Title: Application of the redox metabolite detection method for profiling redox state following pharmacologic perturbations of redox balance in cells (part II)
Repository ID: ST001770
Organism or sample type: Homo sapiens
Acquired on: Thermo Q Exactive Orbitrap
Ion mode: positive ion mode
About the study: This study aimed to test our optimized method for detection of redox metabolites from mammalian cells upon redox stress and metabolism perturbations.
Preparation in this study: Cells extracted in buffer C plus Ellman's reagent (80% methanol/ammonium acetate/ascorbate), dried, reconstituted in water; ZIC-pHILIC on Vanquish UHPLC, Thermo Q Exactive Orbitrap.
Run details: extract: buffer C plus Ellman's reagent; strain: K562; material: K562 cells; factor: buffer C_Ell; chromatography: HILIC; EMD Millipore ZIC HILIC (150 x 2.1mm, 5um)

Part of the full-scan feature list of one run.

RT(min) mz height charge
4.35 187.126 1.8e5 -
4.35 279.101 1.7e5 -
4.35 228.232 1.7e5 -
4.43 122.096 1.4e5 -
4.46 413.781 9.3e5 -
4.46 89.997 4.5e5 -
4.46 356.114 2.5e5 -
4.46 351.010 1.8e5 -
4.50 166.072 3.4e5 -
4.50 90.108 1.7e5 -
4.53 414.080 5.8e5 -
4.57 328.138 3.9e5 -
4.57 350.986 3.1e5 -
4.60 241.154 1.1e6 -
4.60 220.103 5.5e5 -
4.60 115.063 4.9e5 -
4.60 89.995 3.5e5 -
4.60 279.101 2.2e5 -
4.60 103.751 1.7e5 -
4.60 83.049 9.6e4 -
4.64 103.500 8.7e5 -
4.64 414.224 7.7e5 -
4.64 415.159 3.5e5 -
4.64 364.989 3.5e5 -
4.64 220.203 3.0e5 -
4.64 73.616 1.6e5 -
4.67 221.115 9.3e5 -
4.67 90.055 7.7e5 -
4.67 380.963 6.4e5 -
4.67 98.024 4.5e5 -
4.71 227.084 8.9e5 -
4.71 512.140 5.1e5 -
4.71 91.053 3.3e5 -
4.74 114.037 8.7e5 -
4.74 180.076 8.3e5 -
4.74 215.139 7.3e5 -
4.74 166.077 6.3e5 -
4.74 138.066 5.6e5 -
4.74 307.110 4.4e5 -
4.74 174.058 4.1e5 -
4.74 171.103 3.6e5 -
4.74 128.053 3.5e5 -
4.74 88.278 2.6e5 -
4.74 76.356 2.3e5 -
4.74 420.318 2.1e5 -
4.74 76.355 1.6e5 -
4.78 118.065 1.1e6 -
4.78 167.083 9.2e5 -
4.78 426.205 8.8e5 -
4.78 289.055 7.7e5 -
4.78 394.016 4.5e5 -
4.78 77.038 4.3e5 -
4.78 190.086 3.8e5 -
4.78 410.173 3.5e5 -
4.78 217.064 2.5e5 -
4.78 351.010 2.4e5 -
4.78 170.081 2.2e5 -
4.78 79.054 1.6e5 -
4.78 664.461 1.2e5 -
4.78 143.154 1.2e5 -
4.81 120.084 1.1e6 -
4.81 175.110 9.0e5 -
4.81 107.049 7.6e5 -
4.81 319.019 5.0e5 -
4.81 121.078 4.6e5 -
4.81 128.101 4.1e5 -
4.81 166.028 3.3e5 -
4.81 789.618 2.8e5 -
4.81 222.079 2.8e5 -
4.81 172.097 2.6e5 -
4.81 120.045 2.4e5 -
4.81 594.029 2.2e5 -
4.81 572.085 1.9e5 -
4.81 119.073 1.7e5 -
4.81 148.075 1.6e5 -
4.81 130.061 1.1e5 -
4.85 88.076 4.0e5 -
4.85 166.075 2.9e5 -
4.85 189.123 1.8e5 -
4.85 84.507 9.3e4 -
4.88 128.070 2.5e5 -
4.88 255.097 2.3e5 -
4.88 191.164 1.7e5 -
4.88 308.116 1.5e5 -
4.88 746.568 1.0e5 -
4.88 74.097 9.4e4 -
4.92 786.599 9.9e5 -
4.92 817.932 6.3e5 -
4.92 703.573 3.7e5 1
4.92 126.022 3.3e5 -
4.92 733.556 3.2e5 -
4.92 734.567 3.2e5 -
4.92 168.032 2.0e5 -
4.92 272.160 1.8e5 -
4.92 240.142 1.8e5 -
4.92 132.065 1.7e5 -
4.92 192.086 1.6e5 -
4.92 418.932 1.6e5 -
4.92 190.014 1.5e5 -
4.92 313.175 1.5e5 -
